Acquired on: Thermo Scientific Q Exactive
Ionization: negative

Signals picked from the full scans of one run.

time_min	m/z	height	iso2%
13.91	178.963	1.9e5	-
13.91	118.942	1.7e5	-
13.91	274.862	1.6e5	-
13.91	198.883	1.5e5	-
13.91	143.071	1.1e5	-
13.91	218.905	1.1e5	-
13.91	114.019	7.2e4	-
13.91	227.830	6.7e4	-
13.91	232.874	6.3e4	-
13.91	144.915	5.0e4	-
13.91	486.861	4.7e4	-
13.91	318.149	4.6e4	-
13.94	330.841	4.0e5	-
13.94	254.894	3.7e5	-
13.94	276.842	3.6e5	-
13.94	292.895	3.1e5	-
13.94	254.949	2.8e5	-
13.94	176.916	2.6e5	-
13.94	88.988	2.5e5	-
13.94	198.881	2.4e5	-
13.94	236.883	1.9e5	-
13.94	180.882	1.7e5	-
13.94	261.837	1.6e5	-
13.94	178.950	1.5e5	-
13.94	116.969	1.3e5	-
13.94	98.987	8.8e4	-
13.94	177.888	8.4e4	-
13.94	450.791	8.2e4	-
13.94	171.910	7.9e4	-
13.94	138.890	6.9e4	-
13.94	412.844	6.8e4	-
13.94	434.825	6.6e4	-
13.94	198.919	6.3e4	-
13.94	181.878	6.1e4	-
13.94	251.867	5.8e4	-
13.94	332.837	5.6e4	-
13.94	470.896	5.3e4	-
13.94	198.927	5.0e4	-
13.94	180.890	4.2e4	-
13.94	256.852	4.1e4	-
13.94	224.835	4.1e4	-
13.94	158.009	3.9e4	-
13.96	203.869	1.7e5	-
13.96	176.933	1.1e5	-
13.96	88.004	8.0e4	-
13.96	238.891	7.5e4	-
13.96	178.844	5.8e4	-
13.96	350.172	5.4e4	-
13.98	116.888	1.7e5	-
13.98	451.116	1.4e5	-
13.98	134.845	9.8e4	-
13.98	136.898	4.8e4	-
13.98	74.988	4.4e4	-
14.01	232.883	3.8e5	-
14.01	196.901	3.5e5	-
14.01	273.883	2.1e5	-
14.01	217.854	2.0e5	-
14.01	133.014	1.9e5	-
14.01	314.930	1.8e5	-
14.01	196.904	1.6e5	-
14.01	274.879	1.5e5	-
14.01	166.014	8.9e4	-
14.01	214.859	6.9e4	-
14.01	330.850	5.2e4	-
14.01	114.897	4.5e4	-
14.03	237.952	2.7e5	-
14.03	240.871	2.3e5	-
14.03	238.870	1.8e5	-
14.03	237.871	1.6e5	-
14.03	234.872	1.5e5	-
14.03	156.895	1.3e5	-
14.03	164.895	8.4e4	-
14.03	200.023	6.9e4	-
14.03	129.019	3.9e4	-
14.05	162.893	2.0e5	-
14.05	159.893	1.3e5	-
14.05	160.892	1.2e5	-
14.05	104.069	1.0e5	-
14.05	134.916	1.0e5	-
14.05	158.893	7.2e4	-
14.05	161.894	7.1e4	-
14.05	118.092	6.3e4	-
14.08	298.114	3.5e5	-
14.08	290.119	2.2e5	-
14.08	204.986	2.1e5	-
14.08	194.937	1.7e5	-
14.08	261.049	1.7e5	-
14.08	247.033	1.6e5	-
14.08	304.134	1.4e5	-
14.08	219.002	1.1e5	-
14.08	278.981	1.0e5	-
14.08	242.052	8.9e4	-
14.08	203.991	7.0e4	-
14.08	215.032	5.4e4	-
14.08	104.001	5.2e4	-
14.08	75.029	4.3e4	-
14.08	110.036	3.9e4	-
14.10	286.177	1.9e5	-
14.10	204.904	5.1e4	-
14.10	275.065	4.6e4	-
14.12	161.045	2.5e5	-
14.12	232.893	6.4e4	-
14.12	277.033	6.3e4	-
14.12	125.024	4.6e4	-
14.15	116.959	1.5e5	-
14.15	330.870	7.9e4	-
14.15	99.009	7.0e4	-
14.15	337.054	5.7e4	-
14.15	336.817	5.4e4	-
14.15	239.968	5.2e4	-
14.15	157.018	5.1e4	-
14.15	324.133	4.9e4	-
14.15	99.971	3.9e4	-
14.17	236.861	4.5e5	-
14.17	216.028	3.4e5	-
14.17	350.869	2.6e5	-
14.17	160.949	2.2e5	-
14.17	314.980	2.0e5	-
14.17	143.970	1.2e5	-
14.17	118.927	1.2e5	-
14.17	407.089	9.8e4	-
14.17	299.002	8.8e4	-
14.17	238.859	8.6e4	-
14.17	272.969	8.0e4	-
14.17	448.846	7.7e4	-
14.17	298.880	6.1e4	-
14.17	95.986	4.6e4	-
14.17	292.827	4.5e4	-
14.20	450.921	3.6e5	28
14.20	132.946	3.1e5	-
14.20	334.838	2.5e5	-
14.20	490.856	2.2e5	-
14.20	394.859	2.0e5	-
14.20	452.901	2.0e5	-
14.20	159.939	2.0e5	-
14.20	198.897	1.7e5	-
14.20	412.167	1.6e5	-
14.20	155.065	1.5e5	-
14.20	77.015	1.4e5	-
14.20	160.968	1.0e5	-
14.20	550.877	1.0e5	-
14.20	412.957	9.5e4	-
14.20	588.833	9.0e4	-
14.20	159.965	7.6e4	-
14.20	128.045	7.3e4	-
14.20	280.043	7.0e4	-
14.20	328.890	7.0e4	-
14.20	396.857	6.5e4	-
14.20	686.810	6.1e4	-
14.20	548.898	6.0e4	-
14.20	337.945	5.8e4	-
14.20	396.838	5.7e4	-
14.20	214.905	5.5e4	-
14.20	494.815	5.3e4	-
14.20	230.913	5.2e4	-
14.20	157.930	5.2e4	-
14.20	590.813	5.1e4	-
14.20	299.989	5.0e4	-
14.20	97.977	4.8e4	-
14.20	356.903	4.7e4	-
14.20	445.045	4.4e4	-
14.20	160.001	4.1e4	-
14.20	494.833	4.1e4	-
14.20	298.861	4.1e4	-
14.20	434.812	4.0e4	-
14.22	212.957	4.1e5	-
14.22	192.957	2.8e5	-
14.22	451.126	2.8e5	-
14.22	256.947	2.6e5	-
14.22	296.882	2.2e5	-
14.22	354.924	1.6e5	-
14.22	174.934	1.5e5	-
14.22	458.191	1.2e5	-
14.22	506.888	1.1e5	-
14.22	492.836	1.1e5	-
14.22	290.934	1.1e5	-
14.22	229.093	1.0e5	-
14.22	172.001	1.0e5	-
14.22	432.815	9.9e4	-
14.22	609.123	9.7e4	-
14.22	134.943	9.5e4	-
14.22	492.854	8.3e4	-
14.22	336.836	7.4e4	-
14.22	336.971	6.9e4	-
14.22	216.994	6.8e4	-
14.22	454.898	6.1e4	-
14.22	214.955	6.0e4	-
14.22	510.143	5.2e4	-
14.22	160.937	5.0e4	-
14.22	549.102	5.0e4	-
14.22	370.946	4.5e4	-
14.22	139.994	4.2e4	-
14.22	200.892	4.1e4	-
14.22	396.979	4.0e4	-
14.22	454.880	4.0e4	-
14.24	511.146	3.0e5	-
14.24	352.145	1.6e5	-
14.24	472.207	8.2e4	-
14.24	434.794	6.7e4	-
14.24	388.911	6.5e4	-
14.24	335.138	6.1e4	-
14.24	508.218	4.8e4	-
14.24	590.831	4.1e4	-
14.27	374.949	1.4e5	-
14.27	416.145	8.1e4	-
14.27	116.978	6.1e4	-
14.27	258.945	3.9e4	-
14.29	139.975	5.9e4	-
14.31	121.013	5.4e4	-
14.34	120.012	1.1e5	-
14.36	155.065	2.7e5	-
14.36	114.897	4.9e4	-
14.39	154.001	5.9e4	-
14.39	132.900	5.7e4	-
14.39	252.039	5.7e4	-
14.39	117.938	5.2e4	-
14.39	123.858	4.6e4	-
14.41	136.891	3.2e5	-
14.41	137.035	7.8e4	-
14.41	155.059	6.3e4	-
14.43	135.895	1.1e5	-
14.43	110.072	8.4e4	-
14.43	255.013	7.0e4	-
14.43	106.041	6.2e4	-
14.43	117.955	4.0e4	-
14.43	121.014	4.0e4	-
14.46	192.018	5.4e4	-
14.48	93.046	1.7e5	-
14.51	157.053	2.9e5	-
14.51	156.929	2.6e5	-
14.51	270.003	1.7e5	-
14.51	96.969	1.2e5	-
14.51	161.944	4.9e4	-
14.51	318.864	4.0e4	-
14.53	76.970	2.1e5	-
14.53	162.939	1.4e5	-
14.53	365.051	1.1e5	-
14.53	96.977	8.7e4	-
14.53	271.998	6.7e4	-
14.53	121.014	5.2e4	-
14.55	95.980	1.3e5	-
14.55	239.039	1.1e5	-
14.55	278.929	1.0e5	-
14.55	236.918	9.4e4	-
14.55	220.887	8.2e4	-
14.55	318.921	4.9e4	-
14.58	189.013	1.4e5	-
14.58	203.028	8.9e4	-
14.58	188.905	7.6e4	-
14.58	248.072	4.6e4	-
14.60	196.983	2.2e5	-
14.60	220.944	1.7e5	-
14.60	144.975	1.1e5	-
14.60	272.883	9.9e4	-
14.60	286.916	8.6e4	-
14.60	192.911	5.9e4	-
14.60	336.971	4.3e4	-
14.62	96.976	3.6e5	-
14.62	195.905	1.7e5	-
14.62	159.939	1.6e5	-
14.62	100.985	1.5e5	-
14.62	162.960	9.9e4	-
14.62	256.995	8.7e4	-
14.62	302.947	8.7e4	-
14.62	156.944	7.9e4	-
14.62	237.953	7.5e4	-
14.62	137.024	7.3e4	-
14.62	130.060	6.1e4	-
14.62	300.991	6.0e4	-
14.62	376.963	5.3e4	-
14.65	278.986	4.4e5	-
14.65	155.065	3.0e5	-
14.65	344.958	2.6e5	-
14.65	101.981	2.4e5	-
14.65	232.979	2.1e5	-
14.65	270.942	2.0e5	-
14.65	258.986	1.7e5	-
14.65	232.924	1.4e5	-
14.65	140.992	1.2e5	-
14.65	278.000	1.1e5	-
14.65	99.037	1.0e5	-
14.65	173.957	9.9e4	-
14.65	235.953	9.1e4	-
14.65	384.950	8.8e4	-
14.65	293.999	7.4e4	-
14.65	156.005	7.3e4	-
14.65	188.939	6.1e4	-
14.65	466.953	5.6e4	-
14.65	155.947	5.5e4	-
14.65	392.938	5.5e4	-
14.65	129.029	3.9e4	-
14.67	224.165	3.9e5	-
14.67	299.006	2.8e5	-
14.67	352.945	2.3e5	-
14.67	516.951	2.2e5	-
14.67	426.961	2.2e5	-
14.67	548.956	1.2e5	-
14.67	235.181	1.0e5	-
14.67	178.983	8.5e4	-
14.69	166.983	4.1e5	-
14.69	442.992	3.3e5	-
14.69	508.963	2.6e5	-
14.69	590.967	2.3e5	-
14.69	434.948	2.1e5	-
14.69	137.027	2.0e5	-
14.69	156.001	1.8e5	-
14.69	227.005	1.2e5	-
14.69	101.006	1.2e5	-
14.72	180.037	4.5e5	-
14.72	236.065	4.5e5	-
14.72	197.048	3.2e5	-
14.72	141.042	2.4e5	-
14.72	265.075	2.0e5	-
14.72	352.213	1.8e5	-
14.72	215.015	1.8e5	-
14.72	318.068	1.6e5	-
14.72	313.171	1.4e5	-
14.72	225.994	1.4e5	-
14.72	156.998	1.3e5	-
14.72	494.969	1.2e5	-
14.72	395.174	1.1e5	-
14.72	432.047	1.1e5	-
14.72	156.028	1.1e5	-
14.72	268.041	1.0e5	-
14.72	117.001	1.0e5	-
14.72	168.066	8.7e4	-
14.74	672.969	2.7e5	-
14.74	754.973	2.3e5	-
14.74	606.969	1.9e5	-
14.74	375.178	1.7e5	-
14.74	425.004	1.7e5	-
14.74	546.474	1.5e5	-
14.74	224.999	1.5e5	-
14.74	524.995	1.5e5	-
14.74	283.028	1.3e5	-
14.74	966.957	1.2e5	-
14.74	364.060	1.1e5	-
14.74	82.003	1.1e5	-
14.74	681.960	9.5e4	-
14.76	598.954	4.1e5	-
14.76	343.001	3.3e5	-
14.76	504.970	3.2e5	-
14.76	822.981	3.0e5	-
14.76	565.968	2.3e5	-
14.76	802.952	1.9e5	-
14.76	721.958	1.9e5	-
14.76	100.010	1.8e5	-
14.76	884.955	1.6e5	-
14.76	639.955	1.5e5	-
14.76	258.047	1.3e5	-
14.76	267.090	1.2e5	-
14.76	119.058	9.5e4	-
14.76	282.057	8.5e4	-
14.79	471.008	2.3e5	-
14.79	180.931	1.2e5	-
14.79	720.950	1.2e5	-
14.79	729.974	1.1e5	-
14.79	650.012	6.9e4	-
14.79	505.471	6.3e4	-
14.79	511.016	6.0e4	-
14.81	545.972	4.2e5	-
14.81	512.986	3.8e5	-
14.81	141.048	3.1e5	-
14.81	157.011	2.3e5	-
14.81	201.020	2.2e5	-
14.81	381.009	2.2e5	-
14.81	576.972	1.8e5	-
14.81	344.810	1.8e5	-
14.81	494.994	1.8e5	-
14.81	350.044	1.6e5	-
14.81	183.013	1.5e5	-
14.81	554.489	1.5e5	-
14.81	262.876	1.4e5	-
14.81	513.487	7.9e4	-
14.81	340.050	5.6e4	-
14.83	658.975	4.3e5	-
14.83	751.480	3.6e5	-
14.83	635.990	3.3e5	-
14.83	710.479	3.3e5	-
14.83	740.978	3.2e5	-
14.83	833.484	2.8e5	-
14.83	647.972	2.0e5	-
14.83	404.998	1.7e5	-
14.83	140.837	1.6e5	-
14.83	526.987	1.5e5	-
14.83	307.997	1.4e5	-
14.83	340.990	1.0e5	-
14.83	493.491	7.3e4	-
14.85	649.009	4.6e5	-
14.85	534.493	4.2e5	-
14.85	904.984	2.9e5	-
14.85	209.999	1.9e5	-
14.85	140.008	1.9e5	-
14.85	345.218	1.7e5	-
14.85	524.966	8.9e4	-
14.85	886.465	6.9e4	-
14.85	386.941	5.8e4	-
14.85	305.080	5.5e4	-
14.88	699.000	3.5e5	-
14.88	554.014	2.9e5	-
